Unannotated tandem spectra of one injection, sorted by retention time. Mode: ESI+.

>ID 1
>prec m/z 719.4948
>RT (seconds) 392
ProductMz, height (%)
719.4854, 100.0
306.8092, 10.6
242.2854, 9.8
83.0511, 8.7
217.1447, 7.9
573.2838, 7.6
605.3195, 7.3
173.0732, 6.8
263.1849, 6.8
647.6816, 6.8
284.0012, 6.5
598.1478, 6.5
701.3851, 6.5
263.0761, 6.2
626.1354, 6.2
274.2102, 6.0
633.2794, 6.0
717.4233, 6.0
379.2887, 5.4
407.8076, 5.4
717.4824, 5.2
175.0635, 4.9
395.0375, 4.9
697.8085, 4.9
715.5661, 4.9
715.5314, 4.3
717.5551, 4.3

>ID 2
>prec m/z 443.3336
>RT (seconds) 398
ProductMz, height (%)
443.3360, 100.0
178.8007, 9.6
402.8799, 9.6
332.8611, 8.8
282.8687, 7.1
315.1582, 7.1
329.0103, 7.1
386.8022, 7.1
230.2552, 6.8
402.0403, 6.8
396.9124, 6.2
336.0702, 5.9
354.7071, 5.9
385.1837, 5.6
441.2817, 5.6
352.8232, 4.8
300.8855, 4.5
417.3181, 4.5

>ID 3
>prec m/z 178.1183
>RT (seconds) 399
ProductMz, height (%)
119.0470, 100.0
154.9458, 55.7
109.0440, 47.5

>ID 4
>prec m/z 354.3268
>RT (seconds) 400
ProductMz, height (%)
331.3013, 100.0
147.0852, 25.2
131.0881, 22.5
123.0487, 22.1
113.0739, 20.3
333.3058, 19.8
87.1022, 14.0
217.0950, 13.1
139.1561, 12.6
115.0769, 12.2
116.0700, 11.7
297.1357, 11.3
313.2928, 11.3
77.0042, 10.8
101.0422, 9.9
213.1010, 9.9
329.2800, 9.9
115.0600, 9.5
332.3166, 8.1

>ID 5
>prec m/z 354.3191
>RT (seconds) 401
ProductMz, height (%)
331.2959, 100.0
131.0915, 42.6
233.1306, 40.6
332.9967, 34.6
333.2965, 32.7
195.1205, 29.7
297.0118, 29.7
104.0456, 25.7
269.0464, 24.8
295.2704, 24.8
332.3136, 24.8
75.0258, 23.8
111.1193, 20.8
121.0695, 20.8
129.0685, 19.8
99.0621, 18.8
147.0846, 17.8
251.2690, 16.8
294.0263, 16.8
331.2399, 16.8
76.0289, 15.8
330.0518, 15.8
331.7735, 15.8
334.1208, 15.8

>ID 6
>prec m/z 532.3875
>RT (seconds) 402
ProductMz, height (%)
532.3910, 100.0
242.2942, 26.1
235.1016, 23.9
219.1237, 22.5
222.7906, 21.1
493.2538, 20.4
173.0760, 18.3
414.7521, 16.9
529.4116, 16.9
80.9492, 16.2
186.8994, 16.2
329.1862, 15.5
349.0060, 15.5
173.1327, 14.1
375.2617, 13.4
400.1917, 13.4
228.9700, 11.3

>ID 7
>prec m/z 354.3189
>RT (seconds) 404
ProductMz, height (%)
331.3021, 100.0
354.3238, 66.1
313.3040, 23.7
117.0775, 23.2
95.0139, 19.2
99.0615, 17.5
352.7916, 16.9
121.0676, 16.4
167.1772, 15.8
107.0544, 15.3
145.1059, 14.1
85.0467, 13.6
131.0893, 13.6
352.1949, 13.6
122.0693, 12.4
267.1696, 11.9
314.2855, 11.3
331.2492, 11.3
267.2576, 10.7
313.6965, 9.0

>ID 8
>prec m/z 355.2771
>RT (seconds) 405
ProductMz, height (%)
355.2822, 100.0
331.3027, 37.0
313.2818, 13.6
131.0873, 12.8
299.8618, 8.7
181.1483, 6.7
168.0568, 6.5
93.0681, 6.3
157.0636, 6.3
353.2867, 6.1
97.1018, 5.9
108.9884, 5.9
349.3126, 5.9
89.0613, 5.2
129.0814, 5.0
155.1836, 5.0
85.0475, 4.8
117.0738, 4.8
141.1091, 4.8
222.1605, 4.5
353.2210, 4.5
349.2865, 4.1
254.9914, 3.9
127.0943, 3.7
332.3142, 3.7
353.2634, 3.7
158.9643, 3.5
177.1248, 3.5

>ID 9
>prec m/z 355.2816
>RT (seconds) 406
ProductMz, height (%)
355.2807, 100.0
331.3018, 20.7
313.2891, 14.1
95.0170, 5.9
131.0886, 4.6
332.3079, 4.3
285.0073, 3.7
268.2439, 3.5
127.0945, 3.4
353.2842, 3.1
135.0856, 3.0
225.9387, 3.0
349.2660, 3.0
278.0953, 2.5
89.0438, 2.4
195.2101, 2.4
333.3072, 2.4
201.1688, 2.3
148.1246, 2.3
207.1741, 2.3
261.2360, 2.3
315.2879, 2.3
101.0420, 2.2
332.2674, 2.2
350.3096, 2.2
77.0053, 2.0
133.0844, 2.0
113.0779, 1.9

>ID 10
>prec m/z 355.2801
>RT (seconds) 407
ProductMz, height (%)
355.2842, 100.0
331.3023, 39.9
313.2885, 6.7
332.3174, 6.7
103.0608, 5.7
329.2982, 5.1
230.1534, 4.7
314.3105, 4.5
164.9236, 4.4
352.6591, 4.1
183.0663, 4.0
117.0721, 3.6
244.0969, 3.6
77.0060, 3.5
75.0262, 3.4
78.0039, 3.4
95.0161, 3.4
307.2985, 3.4
135.0861, 3.1
147.0809, 3.1
296.2819, 2.9
353.2804, 2.9
333.2937, 2.7
311.2717, 2.4

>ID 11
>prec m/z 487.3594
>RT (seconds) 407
ProductMz, height (%)
487.3607, 100.0
175.1481, 6.7
410.9344, 5.3
91.0543, 4.2
262.9404, 4.2
196.1222, 3.4
284.8685, 3.2
468.3408, 3.2

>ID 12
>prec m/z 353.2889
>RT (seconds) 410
ProductMz, height (%)
331.3039, 100.0
77.0060, 48.6
147.0840, 46.6
349.3141, 45.9
131.0908, 39.0
351.2003, 29.4
106.0831, 22.6
99.1185, 21.9
81.0666, 20.5
118.0306, 19.9
313.2907, 19.9
117.0688, 18.5
129.0766, 18.5
338.3327, 16.4
99.0633, 15.1
332.2932, 15.1
235.2416, 14.4
314.2827, 13.0

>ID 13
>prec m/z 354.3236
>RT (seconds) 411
ProductMz, height (%)
331.3057, 100.0
313.2963, 75.3
332.3047, 41.8
354.3211, 32.3
132.9920, 29.7
144.0916, 25.3
125.0557, 19.6
158.0352, 18.4
314.2885, 18.4
75.0256, 16.5
273.2084, 15.8
76.0284, 14.6
266.8496, 14.6
183.1181, 13.3
352.2120, 13.3
276.0227, 12.7
352.1810, 12.0
127.0940, 11.4
77.0052, 10.1

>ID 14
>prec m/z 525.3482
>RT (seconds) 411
ProductMz, height (%)
525.3548, 100.0
328.2057, 13.0
327.1909, 10.8
133.0615, 9.6
509.3948, 9.6
186.1304, 8.4
186.9148, 8.4
523.5567, 8.4
264.0032, 7.5
325.2155, 7.5
361.1797, 7.5
510.4041, 7.2
523.3182, 6.9
99.0780, 6.3
133.0859, 6.3
285.0050, 6.3
408.7714, 6.3
503.3106, 6.3
117.0899, 5.7
271.2648, 5.4
81.0317, 5.1
345.2044, 5.1
523.7560, 4.8

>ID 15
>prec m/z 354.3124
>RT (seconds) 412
ProductMz, height (%)
331.2988, 100.0
313.2915, 35.3
354.3138, 35.3
332.3027, 30.6
311.2813, 25.9
82.9449, 22.4
231.1504, 20.0
75.0233, 19.4
329.2881, 18.8
349.3033, 18.8
314.2667, 18.2
77.0038, 17.1
207.1634, 16.5
219.8649, 15.9
145.0926, 15.3
101.0405, 14.7
117.0725, 14.7
152.1006, 13.5
295.2836, 12.9
313.3899, 12.9
101.0628, 11.8
191.1454, 11.2
350.2169, 11.2
221.1884, 10.0
236.2457, 10.0
296.3012, 9.4

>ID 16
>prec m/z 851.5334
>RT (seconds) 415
ProductMz, height (%)
851.5327, 100.0
805.5259, 13.7
792.3251, 10.8
139.0747, 10.0
87.0432, 8.9
145.0896, 8.9
807.5401, 7.8
376.2210, 7.6
606.3093, 6.5
158.9901, 5.9
343.2203, 5.4
847.6135, 5.4
848.6040, 5.4
747.4963, 5.1
421.0253, 4.9
706.9598, 4.9
806.5040, 4.9
828.3643, 4.6
334.9696, 4.3
792.4359, 4.3
807.1747, 4.3

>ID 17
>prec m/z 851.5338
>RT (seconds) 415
ProductMz, height (%)
851.5369, 100.0
847.5797, 7.8
418.7268, 5.6
442.2925, 5.0
684.0492, 4.5
178.1408, 4.2
849.6143, 3.8
805.5197, 3.7
309.8141, 3.4
87.0429, 3.2
233.1147, 3.2
615.9223, 3.2
689.4597, 3.2
763.4685, 3.2
812.3503, 2.8
701.4850, 2.6
837.5875, 2.5
475.3559, 2.3
689.4144, 2.3

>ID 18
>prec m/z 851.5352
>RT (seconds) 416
ProductMz, height (%)
851.5377, 100.0
806.5399, 10.1
805.5058, 7.0
805.5433, 6.3
807.5289, 6.3
759.5349, 5.3
190.8499, 4.8
198.1239, 4.5
453.1909, 4.3
648.9285, 4.3
807.9853, 4.3
622.4462, 4.0
687.3568, 3.8
145.0780, 3.6
473.3120, 3.6
277.0255, 3.5
752.8866, 3.5
241.1013, 3.3
805.4531, 3.3
847.5954, 3.3
411.9522, 3.0
88.0448, 2.8
498.8045, 2.7

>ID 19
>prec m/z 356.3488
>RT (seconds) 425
ProductMz, height (%)
338.3409, 100.0
331.3003, 47.0
354.3151, 26.8
339.3441, 20.1
313.2926, 15.3
303.2955, 15.0
332.3100, 15.0
354.2737, 15.0
340.3471, 14.7
131.0914, 14.4
97.0982, 11.2
310.6927, 10.5
333.3058, 9.6
111.1153, 9.3
354.8466, 9.3
117.0764, 8.9
147.0831, 8.9
101.0407, 8.6
77.0030, 8.3
212.2043, 8.0
129.0689, 7.3
133.0747, 7.3
146.1065, 7.3
294.3172, 7.3
142.9381, 7.0
227.2220, 6.4
252.8733, 6.4
156.1382, 6.1

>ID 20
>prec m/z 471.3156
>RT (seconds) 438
ProductMz, height (%)
337.2968, 100.0
213.1690, 97.1
276.9731, 91.2
400.3138, 82.4
376.3178, 64.7
298.9328, 61.8
363.1668, 61.8
251.0533, 55.9
190.9015, 53.0
469.3123, 53.0
358.7454, 47.0

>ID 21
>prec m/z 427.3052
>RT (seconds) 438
ProductMz, height (%)
427.3040, 100.0
425.2675, 7.3
425.3300, 5.7
425.1747, 5.6
358.7706, 4.9
407.2967, 4.9
169.0371, 4.5
301.1319, 4.2
370.3200, 4.2
158.9633, 4.0
329.9742, 3.6
364.1707, 3.0
354.2950, 2.8

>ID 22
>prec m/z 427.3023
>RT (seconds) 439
ProductMz, height (%)
427.3012, 100.0
282.9032, 11.3
360.8742, 11.3
85.1030, 9.8
123.0419, 6.1
425.2937, 5.8
102.1265, 5.5
424.9336, 5.5
150.1640, 5.2

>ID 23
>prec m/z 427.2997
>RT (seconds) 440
ProductMz, height (%)
187.0492, 100.0
421.7433, 92.3
423.1625, 76.9
364.8266, 73.1
393.1747, 69.2
191.9387, 61.5
402.8873, 61.5

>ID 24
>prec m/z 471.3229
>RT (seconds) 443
ProductMz, height (%)
471.3285, 100.0
217.9519, 13.5
469.2390, 10.9
239.9264, 10.2
176.9449, 8.6
450.2769, 7.6
285.8011, 7.3
166.9427, 6.9
179.1827, 6.6
352.3258, 6.6
468.2935, 6.3
469.3472, 6.3
180.9168, 5.9

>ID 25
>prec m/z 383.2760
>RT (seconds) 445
ProductMz, height (%)
383.2786, 100.0
137.1328, 12.3
128.1067, 11.3
365.2242, 10.0
117.0700, 7.8
123.1181, 6.8
267.8461, 5.5
381.2417, 5.5

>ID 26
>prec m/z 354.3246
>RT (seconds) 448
ProductMz, height (%)
331.3027, 100.0
117.0741, 18.5
313.2953, 18.5
332.2998, 16.6
131.0874, 16.3
95.0143, 11.8
145.1031, 11.4
314.2954, 10.9
331.8396, 8.8
93.0357, 7.1
261.8323, 7.1
99.0602, 6.9
267.8023, 6.9
294.2446, 6.9
247.2096, 6.6
85.0505, 6.4
107.0482, 6.2
159.1978, 6.2
127.0593, 5.9
198.1804, 5.9
271.2388, 5.9
148.0830, 5.7
186.0636, 5.5
227.1879, 5.5
338.3443, 5.5
131.9774, 5.0
340.1924, 4.5
293.2574, 4.0

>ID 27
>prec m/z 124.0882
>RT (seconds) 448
ProductMz, height (%)
124.0873, 100.0
83.0579, 6.2

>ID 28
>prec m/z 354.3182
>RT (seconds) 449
ProductMz, height (%)
331.3020, 100.0
313.2948, 49.4
354.3172, 42.9
332.3020, 32.4
117.0730, 15.9
77.0058, 14.1
313.2633, 11.9
147.0834, 11.0
350.3128, 9.2
252.2946, 8.9
331.8341, 8.7
111.0616, 8.5
97.0835, 8.3
296.2281, 7.6
137.0969, 7.4
151.0996, 6.7
113.9611, 6.5
127.1516, 6.3
283.1456, 6.3
232.0854, 6.0
251.2819, 6.0
148.0756, 5.8
286.0938, 5.8
95.0141, 5.6
101.0405, 5.6
131.0664, 5.6
131.0886, 5.6
156.1335, 5.6

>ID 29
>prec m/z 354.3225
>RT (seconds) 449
ProductMz, height (%)
331.2998, 100.0
313.2865, 32.8
354.3190, 28.7
332.3078, 25.4
131.0894, 16.6
127.0976, 13.4
95.0173, 12.5
113.0717, 12.5
99.0621, 11.0
331.8124, 11.0
306.1014, 10.3
149.1022, 8.8
181.2005, 8.4
349.3120, 7.8
296.2855, 7.1
95.0825, 6.5
199.1474, 6.2
118.0751, 6.0
283.2484, 6.0
147.0785, 5.6
115.0589, 5.4
147.1206, 5.2
177.0889, 5.2
333.2958, 5.0
159.1133, 4.7
299.2100, 4.7
327.3393, 4.7
215.1360, 4.5

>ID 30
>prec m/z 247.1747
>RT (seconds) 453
ProductMz, height (%)
124.0880, 100.0
148.0873, 19.8
212.1426, 11.2
189.1174, 5.2
242.1232, 5.0
203.1434, 4.2

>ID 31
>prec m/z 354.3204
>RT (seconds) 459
ProductMz, height (%)
331.3034, 100.0
354.3191, 74.6
313.2949, 20.6
332.3045, 20.6
77.0050, 15.2
95.0139, 13.2
117.0773, 12.8
121.1014, 12.2
113.0768, 10.8
349.3127, 10.4
211.1977, 8.4
135.1149, 6.4
314.2999, 6.4
115.9660, 6.2
107.0507, 6.0
111.0621, 6.0
297.2137, 6.0
131.0914, 5.8
333.3253, 5.8
259.2043, 5.6
332.2384, 5.6
279.1300, 5.2
99.0610, 5.0
118.0774, 5.0
251.2664, 5.0
295.2792, 5.0
155.1226, 4.8
195.2143, 4.8

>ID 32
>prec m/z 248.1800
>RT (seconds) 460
ProductMz, height (%)
124.0877, 100.0
125.0876, 17.8
165.1144, 10.7
221.1600, 10.2
189.1142, 8.2
226.9301, 7.5
226.0432, 6.4
156.1154, 5.5
209.0109, 4.1

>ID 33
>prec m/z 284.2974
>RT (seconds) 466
ProductMz, height (%)
284.2954, 100.0
242.2887, 11.8
88.0739, 10.8
98.1025, 7.7
135.1119, 7.7
144.1407, 7.4
172.1729, 7.2
260.8938, 6.4
102.0938, 6.2
119.0842, 6.2
200.8730, 5.9
247.2238, 5.9
218.8617, 5.6
149.1322, 5.1
279.8983, 4.6
243.8792, 4.1

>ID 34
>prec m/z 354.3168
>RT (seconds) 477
ProductMz, height (%)
331.3059, 100.0
313.2878, 19.9
332.3080, 16.3
135.0828, 14.5
77.0046, 13.4
349.3112, 11.3
95.0140, 9.2
308.9047, 9.2
101.0588, 8.9
85.0874, 8.6
251.9689, 8.6
137.1413, 8.3
79.0045, 7.7
79.0228, 7.7
75.0244, 6.8
125.1304, 6.8
150.1033, 6.8
310.0030, 6.8
83.0832, 6.5
107.0548, 6.5
314.2975, 6.5
331.8294, 6.5
111.0647, 6.2
127.0912, 6.2
163.1491, 5.9
290.2580, 5.6
333.3135, 5.3
243.1074, 5.0

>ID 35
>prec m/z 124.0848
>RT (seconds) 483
ProductMz, height (%)
124.0868, 100.0
83.0611, 8.8

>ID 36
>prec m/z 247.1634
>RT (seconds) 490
ProductMz, height (%)
124.0873, 100.0
247.1650, 20.1
148.0875, 18.5
207.1337, 15.1
215.1522, 12.7
221.1514, 11.4
212.1489, 10.8
224.1482, 10.8
125.0892, 8.3
116.9679, 7.4
135.1161, 5.6

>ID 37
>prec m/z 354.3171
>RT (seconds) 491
ProductMz, height (%)
331.3055, 100.0
354.3185, 78.2
113.0809, 25.6
332.3030, 25.6
313.2883, 23.3
313.7460, 15.8
115.0569, 13.6
333.3127, 13.6
117.0775, 11.7
89.0433, 11.4
127.0917, 11.4
149.0983, 11.4
99.1147, 11.0
79.0028, 10.4
128.0962, 10.4
132.0858, 10.4
118.0765, 9.1
75.0286, 8.8
104.0515, 8.8
309.9024, 8.8
135.0848, 8.5
100.0648, 7.9
350.3108, 7.9
147.0833, 7.6
235.1986, 7.6
303.2825, 7.6
95.0092, 7.3
285.2607, 6.9

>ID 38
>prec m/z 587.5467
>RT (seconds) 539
ProductMz, height (%)
587.5510, 100.0
586.0450, 17.6
558.0098, 10.5
585.4632, 4.7
475.9997, 4.2
204.1546, 3.1
87.0434, 3.0
237.1651, 2.9
583.8855, 2.6
585.7450, 2.6
206.9663, 2.5
397.2411, 2.4
585.9224, 2.4
559.0056, 2.4
585.5804, 2.2
270.9185, 2.2
585.3931, 2.1
167.9995, 2.0
243.9441, 2.0
337.0065, 2.0
493.3403, 2.0
356.1843, 1.9
316.8146, 1.8
347.2298, 1.8
181.9471, 1.7
241.9473, 1.7
301.6967, 1.7
350.9538, 1.7

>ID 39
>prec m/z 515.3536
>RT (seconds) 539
ProductMz, height (%)
515.3557, 100.0
360.0279, 13.3
350.7709, 12.9
512.5281, 11.2
295.2085, 10.2
223.0677, 9.9
290.8386, 9.9
438.2620, 9.5
355.7163, 9.2
403.7830, 9.2
512.2424, 9.2
283.2610, 8.8
352.1483, 8.5
352.7610, 8.5
361.7547, 7.5
459.8103, 7.5
284.2967, 6.5
328.7573, 6.5
361.0939, 5.8
370.2233, 5.8
390.7592, 5.4

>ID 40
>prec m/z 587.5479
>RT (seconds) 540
ProductMz, height (%)
587.5497, 100.0
586.0444, 30.2
558.0168, 15.8
475.9889, 5.5
531.2338, 4.7
115.0762, 3.3
413.9732, 3.3
585.4693, 3.0
157.1239, 2.9
371.9693, 2.6
87.0417, 2.4
85.0638, 2.3
222.1133, 2.2
226.9791, 2.2
550.6957, 2.2
197.0442, 2.1
223.9344, 2.1
220.9219, 2.1
559.0174, 2.0
552.1157, 1.9
175.1168, 1.8
472.1022, 1.8
475.1845, 1.8
89.0588, 1.8
287.9551, 1.8
319.1480, 1.8
419.0312, 1.8
117.0888, 1.7

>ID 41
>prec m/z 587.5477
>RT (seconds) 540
ProductMz, height (%)
587.5493, 100.0
558.0170, 11.1
87.0439, 4.2
156.0949, 3.0
226.7459, 2.7
289.9403, 2.7
329.9576, 2.7
371.9648, 2.7
164.1540, 2.5
523.8835, 2.2
414.9142, 1.9
411.9903, 1.8
190.9042, 1.8
414.9646, 1.7
186.1238, 1.6
585.8060, 1.6
287.9402, 1.5
379.9889, 1.5
559.0219, 1.5
561.0247, 1.5
584.2274, 1.5
244.1701, 1.4
195.1665, 1.3
127.0618, 1.3
234.1701, 1.3
267.9111, 1.3
367.9712, 1.3
475.9859, 1.3

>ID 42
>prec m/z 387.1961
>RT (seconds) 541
ProductMz, height (%)
387.2000, 100.0
385.2561, 29.3
341.1804, 15.8
342.7865, 9.4
209.1346, 9.2
207.0299, 8.9
339.3492, 8.9
91.0591, 8.7
341.2076, 8.7
341.2808, 8.7
198.0873, 7.9
148.9405, 7.7
219.1039, 6.9
117.9557, 6.6
123.1184, 6.4
385.2942, 6.1
204.1010, 5.1
385.1467, 5.1
225.0457, 4.6
339.7657, 4.3

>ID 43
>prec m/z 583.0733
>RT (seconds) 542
ProductMz, height (%)
282.2795, 100.0
558.0181, 73.7
186.1225, 52.5
245.9330, 50.0
559.8250, 43.8
400.7359, 41.3
225.9324, 40.0
501.3456, 40.0
580.5580, 37.5
563.5419, 36.3
573.8381, 36.3
81.0307, 35.0
228.9268, 35.0
580.6870, 35.0
194.0181, 32.5
291.2087, 32.5
393.9633, 32.5
475.9770, 32.5
496.8238, 32.5
245.1657, 31.2
280.2618, 31.2
285.2833, 31.2
328.3491, 31.2
285.7866, 30.0
279.2752, 26.2
296.2613, 26.2
324.2910, 26.2
411.9774, 25.0

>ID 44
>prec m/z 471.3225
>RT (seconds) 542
ProductMz, height (%)
471.3287, 100.0
433.3177, 10.1
331.1686, 9.8
469.3210, 9.3
259.2450, 8.7
162.8997, 8.5
185.1933, 7.4
327.2808, 7.1
302.1439, 6.8
355.2072, 6.8
425.9874, 6.8
427.3597, 6.8
281.7972, 6.6
234.1214, 6.3
427.2599, 5.5
451.1591, 5.5
257.1753, 5.2
274.9275, 5.2
335.9143, 5.2
347.8528, 4.6
469.2095, 4.4

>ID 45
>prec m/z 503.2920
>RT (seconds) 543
ProductMz, height (%)
501.3515, 100.0
457.2830, 87.3
209.1295, 66.6
301.1646, 60.3
162.9065, 53.9
165.1140, 47.6
309.0356, 47.6
225.1098, 39.7
365.7221, 34.9
488.2755, 34.9
191.8997, 30.1
284.8108, 27.0
445.1021, 25.4

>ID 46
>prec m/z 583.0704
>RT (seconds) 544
ProductMz, height (%)
558.0147, 100.0
87.0450, 38.4
535.5323, 35.2
320.2082, 34.0
310.3038, 31.4
117.0929, 30.8
503.3220, 27.7
186.0889, 24.5
413.9995, 24.5
332.2498, 23.9
212.9207, 23.3
494.0208, 22.6
179.0724, 21.4
297.2929, 20.1
340.1775, 20.1
438.2875, 20.1
215.1472, 19.5
274.9485, 19.5
342.2125, 19.5
581.0963, 19.5
184.9958, 18.9
261.1695, 18.9
581.2775, 18.2
81.0291, 17.6
242.2896, 17.6
109.9348, 17.0
184.8762, 17.0
208.9649, 17.0

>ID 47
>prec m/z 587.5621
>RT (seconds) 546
ProductMz, height (%)
586.0479, 100.0
558.0173, 40.0
475.9908, 27.9
455.9846, 23.1
393.9695, 20.7
269.9353, 16.6
225.9303, 15.5
213.0009, 14.5
532.2622, 13.8
558.0786, 13.1
241.9452, 12.1
529.9191, 12.1
531.2477, 12.1
244.1573, 11.7
438.9197, 11.7
502.7743, 11.7
249.9892, 11.4
389.2526, 11.4
245.9375, 11.0
286.8692, 11.0
541.4885, 11.0
168.9774, 10.3
204.9749, 10.0
394.9763, 10.0
456.3488, 9.7
585.9963, 9.7
287.9465, 9.3
387.2353, 9.3

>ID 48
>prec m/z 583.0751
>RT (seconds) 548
ProductMz, height (%)
558.0128, 100.0
175.1317, 51.5
282.2774, 45.6
302.2113, 45.6
247.8315, 43.6
294.2831, 42.6
459.8102, 42.6
559.0094, 41.6
118.0963, 36.6
281.3017, 33.7
117.0894, 32.7
296.0465, 32.7
212.9115, 31.7
246.2057, 31.7
580.5751, 31.7
497.0030, 29.7
438.2851, 28.7
310.3086, 27.7
563.5545, 26.7
198.1168, 25.7
267.9376, 25.7
273.1873, 25.7
324.2901, 25.7
341.0878, 25.7
83.0842, 24.8
124.0851, 24.8
280.2643, 24.8
314.2970, 24.8

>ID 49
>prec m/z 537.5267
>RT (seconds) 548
ProductMz, height (%)
282.2777, 100.0
283.2816, 15.5
281.2943, 13.0
299.3036, 9.7
535.3301, 8.8
464.3521, 8.3
295.1661, 7.9
204.1363, 6.9
398.9583, 6.9
512.8671, 6.9
535.4232, 6.7
295.3544, 6.0
399.1920, 6.0
311.2999, 5.8
372.0722, 5.8
233.1644, 5.3
472.7072, 5.3
85.0987, 5.1
196.9194, 5.1
205.1967, 5.1
284.2858, 5.1
391.1238, 5.1
193.1228, 4.6
374.8398, 4.6
299.2752, 4.4
479.3048, 4.4
256.2649, 4.2
371.1658, 4.2

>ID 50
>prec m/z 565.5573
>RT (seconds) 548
ProductMz, height (%)
282.2795, 100.0
310.3110, 99.3
311.3145, 25.9
299.3073, 20.4
327.3385, 19.2
283.2836, 18.5
309.3285, 18.0
281.2953, 14.3
328.3418, 4.0

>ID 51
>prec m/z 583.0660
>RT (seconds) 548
ProductMz, height (%)
558.0184, 100.0
247.8321, 51.4
313.1946, 41.1
267.1846, 34.3
537.4919, 32.9
215.1422, 30.8
371.9719, 30.8
580.8645, 28.8
244.1629, 26.0
208.2192, 24.0
80.9485, 23.3
157.1248, 21.9
186.1252, 21.2
415.1232, 21.2
134.0882, 20.5
228.8203, 19.9
349.9493, 19.9
157.1039, 19.2
281.2590, 19.2
281.2895, 19.2
455.8278, 19.2
458.8096, 19.2
499.2844, 19.2
559.8655, 19.2
566.4723, 18.5
117.0925, 17.8
148.1228, 17.8
174.0429, 17.8

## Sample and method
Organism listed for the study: Homo sapiens
Mass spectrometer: maXis
Study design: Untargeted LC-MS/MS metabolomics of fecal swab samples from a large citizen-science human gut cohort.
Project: AmericanGut3K dataset
Keywords: Fecal
